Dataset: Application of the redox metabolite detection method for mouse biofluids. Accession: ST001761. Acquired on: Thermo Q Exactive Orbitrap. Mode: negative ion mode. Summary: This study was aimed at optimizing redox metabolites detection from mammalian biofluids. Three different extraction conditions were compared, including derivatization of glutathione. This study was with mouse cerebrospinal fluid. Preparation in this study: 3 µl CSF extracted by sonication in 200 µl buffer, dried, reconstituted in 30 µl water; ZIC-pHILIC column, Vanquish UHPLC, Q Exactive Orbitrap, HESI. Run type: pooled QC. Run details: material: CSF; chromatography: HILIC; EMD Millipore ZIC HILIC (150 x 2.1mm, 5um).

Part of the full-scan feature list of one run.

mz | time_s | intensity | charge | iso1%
343.968 | 634 | 7.0e4 | - | -
249.150 | 634 | 7.0e4 | - | -
393.050 | 634 | 6.9e4 | - | -
134.047 | 634 | 6.7e4 | - | -
174.017 | 634 | 6.4e4 | - | -
99.045 | 634 | 6.2e4 | - | -
275.013 | 634 | 6.2e4 | - | -
182.964 | 634 | 6.2e4 | - | -
172.025 | 634 | 5.8e4 | - | -
197.007 | 634 | 5.6e4 | - | -
382.062 | 634 | 5.6e4 | - | -
245.971 | 634 | 5.4e4 | - | -
362.993 | 634 | 5.3e4 | - | -
186.004 | 634 | 5.3e4 | - | -
391.013 | 634 | 5.2e4 | - | -
253.002 | 634 | 4.9e4 | - | -
204.913 | 634 | 4.8e4 | - | -
141.092 | 634 | 4.7e4 | - | -
144.030 | 634 | 4.6e4 | - | -
335.043 | 634 | 4.6e4 | - | -
184.961 | 634 | 4.6e4 | - | -
178.095 | 634 | 4.4e4 | - | -
228.013 | 634 | 4.4e4 | - | -
103.040 | 634 | 4.2e4 | - | -
365.037 | 636 | 2.0e5 | 1 | 13
90.971 | 636 | 1.9e5 | - | -
380.047 | 636 | 1.0e5 | - | -
273.073 | 636 | 9.6e4 | - | -
201.004 | 636 | 5.4e4 | - | -
86.025 | 636 | 5.4e4 | - | -
228.932 | 636 | 4.8e4 | - | -
258.921 | 637 | 3.6e4 | - | -
182.010 | 638 | 1.6e5 | - | -
222.915 | 638 | 6.7e4 | - | -
173.009 | 641 | 6.4e5 | - | -
96.970 | 641 | 2.9e5 | - | -
175.015 | 641 | 4.1e4 | - | -
361.022 | 642 | 7.9e4 | - | -
568.982 | 642 | 5.2e4 | - | -
177.004 | 643 | 1.7e5 | - | -
